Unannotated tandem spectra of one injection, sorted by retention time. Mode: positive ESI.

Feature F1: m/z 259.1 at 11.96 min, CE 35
m/e	abundance
104.9	100

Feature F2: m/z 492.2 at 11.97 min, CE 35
m/e	abundance
148.9	100
150.0	52
345.1	9
346.3	13
474.5	10

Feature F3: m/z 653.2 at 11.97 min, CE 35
m/e	abundance
292.7	56
310.7	58
324.9	100
342.9	29
383.5	22
407.2	56
445.1	56
505.0	61
593.2	27
634.9	35

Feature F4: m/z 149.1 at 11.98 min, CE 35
m/e	abundance
103.0	3
130.9	100

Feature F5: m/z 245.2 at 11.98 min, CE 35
m/e	abundance
105.0	100
158.9	3
189.1	2
199.1	3
201.0	2
203.2	7
209.1	9
227.0	13
236.1	2

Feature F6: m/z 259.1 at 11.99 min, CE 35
m/e	abundance
105.0	100

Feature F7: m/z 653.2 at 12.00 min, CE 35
m/e	abundance
297.2	34
310.8	77
321.1	26
324.9	100
342.9	57
486.8	25
491.2	17
502.9	32
519.1	28
555.3	19

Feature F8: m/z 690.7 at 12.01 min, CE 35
m/e	abundance
205.1	19
236.9	23
297.2	65
348.0	16
369.5	30
413.0	33
421.3	33
423.1	22
542.3	100
543.1	55

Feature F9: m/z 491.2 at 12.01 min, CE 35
m/e	abundance
148.4	61
149.2	100
150.0	14
330.9	11
376.3	5
383.9	5
393.5	9
420.1	12
433.3	9
474.4	4

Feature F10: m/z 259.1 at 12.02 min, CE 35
m/e	abundance
105.0	100

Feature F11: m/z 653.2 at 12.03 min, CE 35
m/e	abundance
212.9	13
288.4	12
297.1	24
306.7	14
311.1	20
324.9	100
486.1	17
486.8	40
505.0	36
554.9	12

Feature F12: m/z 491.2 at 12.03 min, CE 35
m/e	abundance
149.0	100
373.5	2

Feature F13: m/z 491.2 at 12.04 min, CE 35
m/e	abundance
148.9	100
150.1	2
182.9	2
345.0	3

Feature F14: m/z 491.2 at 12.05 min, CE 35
m/e	abundance
149.0	100
339.0	2
419.2	2

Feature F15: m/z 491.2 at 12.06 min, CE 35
m/e	abundance
149.0	100
183.0	6

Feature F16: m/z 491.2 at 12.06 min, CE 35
m/e	abundance
148.9	100
183.0	6

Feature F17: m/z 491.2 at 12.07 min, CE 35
m/e	abundance
147.9	54
149.0	100
150.0	59
296.5	6
343.9	14
344.9	11
373.6	7
379.3	5
394.1	10
474.3	11

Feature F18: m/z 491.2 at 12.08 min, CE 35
m/e	abundance
149.0	100
419.1	6

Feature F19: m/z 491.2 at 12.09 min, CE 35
m/e	abundance
149.0	100
183.0	6
344.9	2

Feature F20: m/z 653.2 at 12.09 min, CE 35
m/e	abundance
288.8	20
306.9	4
311.0	4
324.9	100
342.7	20
473.3	9
486.7	27
504.1	4
505.0	16
635.1	11

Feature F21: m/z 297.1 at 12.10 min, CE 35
m/e	abundance
105.1	100
134.9	24
149.0	10
207.0	3
237.0	70
279.1	13
281.1	2

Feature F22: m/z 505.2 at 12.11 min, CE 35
m/e	abundance
149.0	100
357.4	3
486.6	2
487.2	6
488.2	3

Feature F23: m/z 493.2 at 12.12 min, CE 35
m/e	abundance
149.0	100
183.1	6
344.7	3

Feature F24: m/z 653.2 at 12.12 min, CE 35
m/e	abundance
258.9	5
288.9	46
306.9	6
324.2	10
325.0	100
343.0	23
472.8	6
486.8	56
505.0	17
635.1	6

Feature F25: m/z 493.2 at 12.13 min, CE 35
m/e	abundance
149.0	100
150.0	52
183.1	14
183.9	4
344.8	4
346.0	10
361.8	4
380.1	6
476.1	3

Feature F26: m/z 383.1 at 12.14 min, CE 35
m/e	abundance
203.2	11
237.1	15
243.2	6
263.4	9
267.1	16
291.5	27
321.2	19
323.1	19
329.2	12
365.2	100

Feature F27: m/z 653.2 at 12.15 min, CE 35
m/e	abundance
258.6	8
288.7	37
307.0	8
324.2	16
325.0	100
342.9	23
473.2	11
486.6	60
504.8	23
635.1	8

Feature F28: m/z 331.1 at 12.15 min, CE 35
m/e	abundance
106.2	3
120.9	52
131.0	12
148.9	100
211.1	3
240.1	9
259.2	7
286.8	3
312.3	83
313.3	46

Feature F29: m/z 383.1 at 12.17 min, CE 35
m/e	abundance
126.9	22
203.1	31
221.1	46
259.1	25
267.2	27
292.1	53
293.0	23
323.0	32
347.1	21
365.1	100

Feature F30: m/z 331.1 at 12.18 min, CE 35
m/e	abundance
101.9	5
106.0	3
121.1	18
131.0	12
149.0	100
223.1	4
252.9	6
286.2	3
312.5	67
313.3	21

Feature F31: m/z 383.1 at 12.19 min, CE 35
m/e	abundance
135.1	23
160.9	29
193.1	32
214.4	25
261.2	30
270.9	20
291.7	58
321.1	63
364.1	44
365.2	100

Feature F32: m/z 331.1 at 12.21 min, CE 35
m/e	abundance
105.4	3
106.2	4
121.0	6
130.9	9
149.0	100
254.9	3
260.6	4
270.5	2
312.4	44
313.3	27

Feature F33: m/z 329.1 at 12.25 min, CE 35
m/e	abundance
149.0	35
181.0	28
183.3	25
238.1	43
251.1	69
253.0	74
284.8	20
310.4	100
311.2	68
329.2	14

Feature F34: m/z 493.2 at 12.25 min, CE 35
m/e	abundance
147.9	5
149.0	100
150.0	32
183.0	17
184.1	9
345.8	5
361.2	15
362.1	16
379.0	6
380.1	12

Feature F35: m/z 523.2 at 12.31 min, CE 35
m/e	abundance
149.0	100
165.1	4
183.0	52
270.6	2
329.9	3
340.2	2
341.1	17
343.1	2
374.6	8
487.3	2

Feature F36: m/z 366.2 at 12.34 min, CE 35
m/e	abundance
145.9	4
204.2	14
205.0	14
275.0	100
284.0	5
284.8	6
290.2	10
296.4	5
348.3	17
352.3	4

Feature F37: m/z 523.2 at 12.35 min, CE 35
m/e	abundance
149.0	100
165.0	9
183.1	44
241.1	3
270.7	4
330.8	3
341.0	22
374.5	5
393.6	2
504.7	2

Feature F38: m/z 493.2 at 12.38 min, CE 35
m/e	abundance
149.0	100
149.9	46
183.1	16
184.0	8
344.7	5
345.9	4
362.1	10
374.1	4
380.1	9
476.4	2

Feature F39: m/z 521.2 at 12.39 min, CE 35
m/e	abundance
149.0	100
164.6	5
183.1	62
270.4	6
297.4	6
330.4	4
340.4	3
341.2	9
374.7	13
469.0	4

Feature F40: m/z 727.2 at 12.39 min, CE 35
m/e	abundance
369.3	50
383.3	87
396.6	45
416.6	20
487.0	100
545.2	52
563.6	68
628.9	75
667.6	35

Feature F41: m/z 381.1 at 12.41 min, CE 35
m/e	abundance
131.0	9
183.2	25
201.0	50
219.0	100
290.1	28
309.2	16
320.3	9
345.2	21
363.2	27
371.3	9

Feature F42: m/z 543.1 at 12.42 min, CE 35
m/e	abundance
363.1	11
372.1	4
381.1	100

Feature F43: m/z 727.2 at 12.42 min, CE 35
m/e	abundance
369.4	38
399.2	66
544.7	100

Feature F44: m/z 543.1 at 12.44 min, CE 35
m/e	abundance
363.1	9
371.4	2
372.1	2
381.1	100

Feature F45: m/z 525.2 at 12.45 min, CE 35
m/e	abundance
148.8	11
165.8	12
180.9	33
182.7	13
261.0	15
353.2	25
354.6	12
362.2	11
363.1	18
443.9	100

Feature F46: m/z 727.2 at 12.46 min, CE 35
m/e	abundance
396.6	39
539.9	92
546.9	37
554.6	100
631.0	64
707.2	37
709.4	46

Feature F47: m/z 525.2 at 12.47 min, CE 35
m/e	abundance
180.1	10
180.8	12
181.4	10
183.2	12
201.0	10
268.2	11
362.2	9
363.1	37
377.6	10
443.7	100

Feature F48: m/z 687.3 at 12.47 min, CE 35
m/e	abundance
503.1	14
516.0	100
523.8	22

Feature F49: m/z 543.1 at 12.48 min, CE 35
m/e	abundance
363.1	5
372.2	2
381.1	100

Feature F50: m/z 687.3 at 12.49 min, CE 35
m/e	abundance
347.3	12
355.6	19
426.0	12
436.6	41
437.3	17
451.2	22
516.1	54
516.7	100
517.4	36
527.2	53

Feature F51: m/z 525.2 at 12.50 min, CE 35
m/e	abundance
335.1	26
342.9	31
362.1	22
362.8	69
409.3	23
421.0	21
443.4	95
444.2	100
478.6	19
507.3	29

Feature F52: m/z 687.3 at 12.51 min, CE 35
m/e	abundance
344.1	70
347.3	34
363.1	38
516.0	52
525.1	45
640.9	71
669.8	100

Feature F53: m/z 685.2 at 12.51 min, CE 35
m/e	abundance
288.5	55
323.2	10
324.9	31
486.7	22
487.3	24
522.1	31
522.7	55
648.9	100
666.5	65
667.3	18

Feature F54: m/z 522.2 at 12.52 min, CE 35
m/e	abundance
270.4	100
284.1	34
297.4	37
451.1	36

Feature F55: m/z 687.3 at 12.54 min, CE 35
m/e	abundance
435.0	42
516.0	100
525.1	44
589.2	31

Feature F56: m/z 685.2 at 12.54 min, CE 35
m/e	abundance
241.4	16
324.8	20
342.4	5
343.1	14
485.9	4
521.7	9
522.9	100
641.2	14
648.7	30
666.9	5

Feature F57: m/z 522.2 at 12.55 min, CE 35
m/e	abundance
270.3	79
298.6	79
324.9	63
339.5	100

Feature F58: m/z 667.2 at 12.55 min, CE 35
m/e	abundance
325.2	67
485.2	12
486.5	100
504.7	13
611.9	7
648.6	56

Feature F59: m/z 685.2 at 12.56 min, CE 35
m/e	abundance
324.9	28
341.1	18
486.5	17
504.3	15
505.1	16
522.7	100
648.5	29
649.1	28
666.9	59
668.3	9

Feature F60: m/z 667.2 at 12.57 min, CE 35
m/e	abundance
324.9	41
341.1	19
343.0	15
383.5	52
469.1	29
484.9	19
486.9	71
504.9	43
519.2	14
648.9	100

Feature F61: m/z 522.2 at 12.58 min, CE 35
m/e	abundance
270.5	74
307.0	100
340.4	65
388.2	33
478.4	56
503.8	49
504.5	44

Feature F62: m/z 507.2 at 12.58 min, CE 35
m/e	abundance
177.3	25
183.0	100
239.4	28
256.5	16
282.6	22
288.0	15
296.1	14
310.4	13
344.9	14
489.5	33

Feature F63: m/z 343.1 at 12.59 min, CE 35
m/e	abundance
145.0	10
162.9	30
271.1	4
282.5	7
288.8	7
314.3	36
315.5	6
324.8	100
326.1	16
334.2	5

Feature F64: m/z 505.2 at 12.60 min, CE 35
m/e	abundance
247.1	9
310.1	7
334.2	20
345.4	43
355.1	17
373.4	10
387.4	12
391.6	10
486.1	13
487.3	100

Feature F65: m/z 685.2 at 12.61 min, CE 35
m/e	abundance
208.1	92
523.3	56
668.2	100

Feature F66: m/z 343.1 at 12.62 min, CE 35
m/e	abundance
162.9	34
164.0	8
180.9	17
288.9	8
289.6	10
314.4	51
315.4	20
324.4	57
325.1	100
326.1	20

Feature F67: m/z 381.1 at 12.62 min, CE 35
m/e	abundance
175.0	12
219.0	26
259.2	13
290.3	16
291.1	23
335.1	13
336.4	16
344.7	28
362.9	100
363.5	16

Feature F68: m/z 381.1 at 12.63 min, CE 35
m/e	abundance
143.0	19
290.1	35
291.4	22
315.3	20
317.3	25
321.2	24
335.2	22
345.1	57
362.1	23
363.1	100

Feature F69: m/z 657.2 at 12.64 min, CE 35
m/e	abundance
296.9	39
312.2	84
314.9	100
375.3	29
477.2	21
495.1	81
504.6	27
641.3	18

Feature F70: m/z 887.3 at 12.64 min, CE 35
m/e	abundance
554.2	65
573.4	100
605.4	100
787.6	30

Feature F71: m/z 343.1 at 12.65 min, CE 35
m/e	abundance
126.9	7
149.0	11
162.9	62
163.9	14
299.1	10
314.4	45
315.4	14
324.6	100
325.2	93
325.9	32

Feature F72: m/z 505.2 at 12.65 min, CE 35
m/e	abundance
270.2	24
293.1	25
345.2	100
355.1	26
377.9	20
414.8	63
434.6	17
487.3	49
488.9	70
505.1	17

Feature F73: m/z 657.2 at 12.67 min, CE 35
m/e	abundance
296.7	7
314.9	100
367.3	10
447.3	5
476.8	8
495.0	37
534.9	11
563.4	13
638.7	6
639.5	11

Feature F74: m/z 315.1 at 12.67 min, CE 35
m/e	abundance
153.0	28
177.2	8
188.9	8
243.1	7
271.2	39
273.2	11
287.4	7
296.4	100
297.3	65
300.2	13

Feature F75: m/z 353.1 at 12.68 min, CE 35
m/e	abundance
131.1	27
149.0	24
205.1	20
223.0	15
242.1	34
263.0	36
270.7	14
306.9	20
309.3	24
335.2	100

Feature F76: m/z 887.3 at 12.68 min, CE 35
m/e	abundance
486.6	25
573.2	100
738.4	20

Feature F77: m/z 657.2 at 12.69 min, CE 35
m/e	abundance
188.9	4
314.9	100
317.0	13
344.3	4
370.3	5
431.1	5
463.2	7
477.3	5
479.1	5
642.3	6

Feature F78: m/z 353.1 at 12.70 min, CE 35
m/e	abundance
203.0	24
205.0	37
220.8	21
221.5	19
223.2	33
261.4	44
307.1	38
311.1	32
316.8	33
335.1	100

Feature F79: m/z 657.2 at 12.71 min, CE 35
m/e	abundance
269.1	5
297.1	9
315.0	100
340.5	7
343.1	12
375.3	6
401.1	9
476.8	6
495.1	39
582.7	16

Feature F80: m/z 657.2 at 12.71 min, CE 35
m/e	abundance
297.2	13
315.0	100
316.8	21
344.9	3
437.9	8
455.1	4
496.8	20

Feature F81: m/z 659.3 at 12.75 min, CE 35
m/e	abundance
296.9	27
299.1	17
315.1	100
317.1	41
344.7	10
448.9	9
477.1	7
479.1	21
495.9	10
595.3	8

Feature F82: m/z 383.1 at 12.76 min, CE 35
m/e	abundance
188.1	15
191.0	14
192.9	13
201.0	13
221.0	100
294.2	9
301.2	10
337.1	41
364.1	9
365.0	33

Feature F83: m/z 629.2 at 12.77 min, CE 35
m/e	abundance
285.1	100
286.9	26
315.1	66
383.3	56
447.2	22
449.4	34
467.6	19
527.2	98
540.3	26
611.1	14

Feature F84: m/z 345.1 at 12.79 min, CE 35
m/e	abundance
131.0	20
147.1	10
165.1	11
183.0	100
215.1	6
239.0	5
242.9	23
255.0	5
326.5	11
327.3	28

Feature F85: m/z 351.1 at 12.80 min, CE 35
m/e	abundance
141.0	59
187.1	47
189.2	87
279.4	24
307.1	29
320.6	26
323.1	24
332.5	31
333.3	100
336.3	24

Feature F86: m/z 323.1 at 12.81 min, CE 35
m/e	abundance
117.0	19
131.0	37
149.0	19
161.1	17
192.1	9
193.1	100
277.2	15
287.2	15
291.2	10
305.2	68

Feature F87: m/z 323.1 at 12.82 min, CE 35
m/e	abundance
117.0	14
131.0	46
160.9	13
193.1	83
231.0	18
277.0	20
287.1	21
295.1	10
304.3	30
305.2	100

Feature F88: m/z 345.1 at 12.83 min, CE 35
m/e	abundance
131.0	12
147.0	16
165.0	14
183.0	100
215.0	10
223.0	12
239.2	7
243.0	21
326.5	19
327.2	40

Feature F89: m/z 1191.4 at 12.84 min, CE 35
m/e	abundance
913.1	100

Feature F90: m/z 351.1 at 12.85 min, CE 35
m/e	abundance
149.2	41
187.1	22
219.2	32
230.3	26
260.2	18
263.1	23
305.2	21
323.6	25
332.6	100
333.2	60

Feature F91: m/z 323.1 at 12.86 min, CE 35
m/e	abundance
116.9	9
130.9	17
140.9	8
160.2	8
193.0	46
233.1	13
249.0	8
277.2	12
287.2	17
305.1	100

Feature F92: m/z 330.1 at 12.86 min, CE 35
m/e	abundance
114.9	4
257.9	3
258.8	17
294.2	13
295.0	100
312.6	32

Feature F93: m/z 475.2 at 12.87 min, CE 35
m/e	abundance
163.1	100
165.0	3
295.2	7
317.2	3
327.1	5
339.0	3
354.0	3
355.3	2
457.1	19

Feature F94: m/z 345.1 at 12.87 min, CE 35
m/e	abundance
147.1	11
163.0	6
165.1	9
182.9	100
239.1	14
242.9	17
253.3	6
285.2	17
326.5	16
327.2	43

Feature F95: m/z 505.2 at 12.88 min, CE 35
m/e	abundance
163.1	100
325.0	6
342.6	5
487.1	3

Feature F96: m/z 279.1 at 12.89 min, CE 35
m/e	abundance
130.9	28
148.9	100
261.1	4

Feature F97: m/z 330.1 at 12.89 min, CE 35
m/e	abundance
115.0	5
258.2	7
258.9	11
293.7	2
295.0	100
311.4	3
312.0	2
312.6	28

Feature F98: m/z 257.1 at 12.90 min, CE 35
m/e	abundance
124.9	100

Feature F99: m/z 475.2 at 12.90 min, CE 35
m/e	abundance
145.0	6
163.0	100
333.1	5
339.2	14
368.2	5
393.6	17
421.2	13
445.0	5
457.1	21
459.5	5

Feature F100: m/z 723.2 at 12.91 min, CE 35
m/e	abundance
219.0	31
307.1	43
445.3	15
500.9	31
518.3	24
543.1	34
603.0	52
651.4	34
705.2	100

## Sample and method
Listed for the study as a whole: Petroselinum crispum, blank sample
Mass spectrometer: LTQ-FT (Thermo Fisher Scientific)
Run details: tissue: shoot; cultivar: Paramount; treatment: greenhouse grown, 15N labeled
Study: LC-MS analysis of parsley
